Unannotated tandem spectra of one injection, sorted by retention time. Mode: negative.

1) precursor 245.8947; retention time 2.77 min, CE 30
(61.987, 999) / (199.901, 413) / (245.895, 384)

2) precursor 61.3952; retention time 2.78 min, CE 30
(61.853, 999) / (61.393, 538) / (61.397, 447) / (61.578, 276)

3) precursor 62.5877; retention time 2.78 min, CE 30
(61.987, 999) / (62.984, 27) / (62.991, 8)

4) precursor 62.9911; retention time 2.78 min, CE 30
(62.984, 999) / (62.991, 307)

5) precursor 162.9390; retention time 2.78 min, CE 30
(61.987, 999) / (116.920, 142)

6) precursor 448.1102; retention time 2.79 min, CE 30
(61.987, 999)

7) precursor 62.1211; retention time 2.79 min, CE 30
(61.987, 999)

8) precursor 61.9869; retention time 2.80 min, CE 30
(61.987, 999)

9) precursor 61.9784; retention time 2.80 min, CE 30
(61.987, 999)

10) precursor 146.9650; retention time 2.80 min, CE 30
(61.987, 999)

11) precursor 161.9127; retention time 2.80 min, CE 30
(115.920, 999) / (161.913, 288) / (61.987, 64)

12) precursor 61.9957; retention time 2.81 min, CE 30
(61.987, 999)

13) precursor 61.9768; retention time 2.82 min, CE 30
(61.987, 999)

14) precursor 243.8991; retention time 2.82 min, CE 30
(61.987, 999) / (197.906, 420) / (243.899, 410)

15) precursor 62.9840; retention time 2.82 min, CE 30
(62.984, 999) / (62.991, 308)

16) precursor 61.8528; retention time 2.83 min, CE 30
(61.987, 999)

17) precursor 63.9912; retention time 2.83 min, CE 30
(63.991, 999)

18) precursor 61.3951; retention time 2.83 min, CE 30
(61.852, 999) / (61.395, 908) / (61.590, 95)

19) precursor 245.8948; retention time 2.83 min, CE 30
(61.987, 999) / (245.895, 483) / (199.901, 434)

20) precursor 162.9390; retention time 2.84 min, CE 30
(61.987, 999) / (116.920, 125)

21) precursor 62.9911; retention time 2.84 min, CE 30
(62.984, 999) / (62.991, 317)

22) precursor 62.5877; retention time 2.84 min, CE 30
(61.987, 999) / (62.984, 26) / (62.991, 8)

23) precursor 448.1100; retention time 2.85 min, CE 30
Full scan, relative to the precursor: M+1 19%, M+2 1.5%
(61.987, 999)

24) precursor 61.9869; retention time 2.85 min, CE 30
(61.987, 999)

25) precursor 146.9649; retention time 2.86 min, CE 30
(61.987, 999)

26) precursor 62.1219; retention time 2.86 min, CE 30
(61.987, 999)

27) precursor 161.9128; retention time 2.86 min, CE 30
(115.920, 999) / (161.913, 269) / (61.987, 66)

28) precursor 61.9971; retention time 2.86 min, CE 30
(61.987, 999)

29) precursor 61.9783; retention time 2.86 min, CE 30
(61.987, 999)

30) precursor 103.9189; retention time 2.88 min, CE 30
(103.919, 999) / (87.924, 5)

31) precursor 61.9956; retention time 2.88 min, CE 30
(61.987, 999)

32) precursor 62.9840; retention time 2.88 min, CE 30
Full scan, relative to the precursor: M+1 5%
(62.984, 999) / (62.991, 321)

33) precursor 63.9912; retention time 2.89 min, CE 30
(63.991, 999)

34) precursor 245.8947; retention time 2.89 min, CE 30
(61.987, 999) / (245.895, 478) / (199.901, 431)

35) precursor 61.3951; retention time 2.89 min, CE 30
(61.854, 999) / (61.396, 691) / (61.392, 180) / (61.590, 108)

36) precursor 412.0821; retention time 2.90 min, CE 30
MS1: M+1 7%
(61.987, 999) / (187.033, 179) / (160.022, 48)

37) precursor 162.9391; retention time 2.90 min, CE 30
(61.987, 999) / (116.920, 99)

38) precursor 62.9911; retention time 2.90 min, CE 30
(62.984, 999) / (62.991, 315)

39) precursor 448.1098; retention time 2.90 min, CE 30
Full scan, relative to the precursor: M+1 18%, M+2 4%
(61.987, 999)

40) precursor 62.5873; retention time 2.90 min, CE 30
(61.987, 999) / (62.984, 39) / (62.991, 12)

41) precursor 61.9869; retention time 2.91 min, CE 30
(61.987, 999)

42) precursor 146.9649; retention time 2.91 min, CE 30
(61.987, 999)

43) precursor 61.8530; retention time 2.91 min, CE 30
(61.987, 999)

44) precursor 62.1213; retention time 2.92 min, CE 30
(61.987, 999)

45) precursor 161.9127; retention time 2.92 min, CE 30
(115.920, 999) / (161.913, 275) / (61.987, 62)

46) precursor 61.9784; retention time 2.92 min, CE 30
(61.987, 999)

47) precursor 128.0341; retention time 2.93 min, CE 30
(128.034, 999) / (86.170, 17) / (82.029, 17) / (73.336, 16)

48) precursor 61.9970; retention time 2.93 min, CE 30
(61.987, 999)

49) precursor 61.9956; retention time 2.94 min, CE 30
(61.987, 999)

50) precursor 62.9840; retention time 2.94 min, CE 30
(62.984, 999) / (62.991, 312)

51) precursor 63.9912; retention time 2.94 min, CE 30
(63.991, 999)

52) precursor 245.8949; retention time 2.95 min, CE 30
(61.987, 999) / (245.895, 430) / (199.901, 404)

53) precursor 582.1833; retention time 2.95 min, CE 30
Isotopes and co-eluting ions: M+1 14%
(61.987, 999)

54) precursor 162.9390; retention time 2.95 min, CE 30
(61.987, 999) / (116.920, 101)

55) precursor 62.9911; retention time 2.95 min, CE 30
(62.984, 999) / (62.991, 294)

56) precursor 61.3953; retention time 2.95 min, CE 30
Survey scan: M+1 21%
(61.853, 999) / (61.393, 641) / (61.397, 591) / (61.579, 389)

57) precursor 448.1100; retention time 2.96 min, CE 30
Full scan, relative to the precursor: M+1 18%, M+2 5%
(61.987, 999)

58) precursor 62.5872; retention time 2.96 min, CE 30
(61.987, 999) / (62.984, 35) / (62.991, 11)

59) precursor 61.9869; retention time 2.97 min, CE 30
(61.987, 999)

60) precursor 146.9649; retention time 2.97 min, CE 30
(61.987, 999)

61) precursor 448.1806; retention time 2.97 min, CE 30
(61.987, 999)

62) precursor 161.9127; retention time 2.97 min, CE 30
(115.920, 999) / (161.913, 294) / (61.987, 55)

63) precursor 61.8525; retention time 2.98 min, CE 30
(61.987, 999)

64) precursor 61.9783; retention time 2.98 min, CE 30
(61.987, 999)

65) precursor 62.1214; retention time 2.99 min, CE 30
(61.987, 999)

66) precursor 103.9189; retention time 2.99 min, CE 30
(103.919, 999)

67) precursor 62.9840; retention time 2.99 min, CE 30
(62.984, 999) / (62.991, 306)

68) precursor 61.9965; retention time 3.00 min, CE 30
(61.987, 999)

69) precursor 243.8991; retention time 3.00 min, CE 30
(61.987, 999) / (243.899, 537) / (197.906, 451)

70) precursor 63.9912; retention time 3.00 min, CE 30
(63.991, 999)

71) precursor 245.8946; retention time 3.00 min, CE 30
(61.987, 999) / (199.901, 395) / (245.895, 350)

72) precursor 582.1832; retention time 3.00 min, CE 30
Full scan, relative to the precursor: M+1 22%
(61.987, 999)

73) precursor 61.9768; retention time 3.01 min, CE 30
(61.987, 999)

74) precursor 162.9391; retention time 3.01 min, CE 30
(61.987, 999) / (116.920, 100)

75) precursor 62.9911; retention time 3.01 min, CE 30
(62.984, 999) / (62.991, 302)

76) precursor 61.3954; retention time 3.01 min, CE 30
(61.854, 999) / (61.397, 445) / (61.393, 321) / (61.590, 211)

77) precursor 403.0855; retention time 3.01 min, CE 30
(61.987, 999)

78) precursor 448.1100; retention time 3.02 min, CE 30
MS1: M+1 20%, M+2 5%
(61.987, 999)

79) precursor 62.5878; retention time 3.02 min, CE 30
(61.987, 999) / (62.984, 37) / (62.991, 11)

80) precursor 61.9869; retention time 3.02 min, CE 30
(61.987, 999)

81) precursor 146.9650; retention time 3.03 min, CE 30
(61.987, 999)

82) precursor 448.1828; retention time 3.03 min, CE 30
(61.987, 999)

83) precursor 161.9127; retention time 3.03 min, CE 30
(115.920, 999) / (161.913, 250) / (61.987, 53)

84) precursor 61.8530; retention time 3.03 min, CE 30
(61.987, 999)

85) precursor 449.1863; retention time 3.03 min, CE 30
(61.987, 999)

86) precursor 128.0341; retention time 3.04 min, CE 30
(128.034, 999) / (112.838, 15) / (82.028, 14) / (51.389, 14) / (56.934, 14) /
(53.247, 12)

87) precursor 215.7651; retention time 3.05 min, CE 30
(61.987, 999) / (66.992, 744) / (199.071, 715) / (73.927, 598)

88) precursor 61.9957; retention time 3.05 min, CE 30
(61.987, 999)

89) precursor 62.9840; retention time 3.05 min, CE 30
(62.984, 999) / (62.991, 304)

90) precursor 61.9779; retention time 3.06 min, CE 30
(61.987, 999)

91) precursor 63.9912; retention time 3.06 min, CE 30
(63.991, 999)

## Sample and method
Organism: Arabidopsis thaliana
Mass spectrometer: Thermo Q Exactive HF hybrid Orbitrap
Method: HILIC amide, negative mode
Material: plant tissue
Title: Arabidopsis Nit1 knockout metabolomics
Accession: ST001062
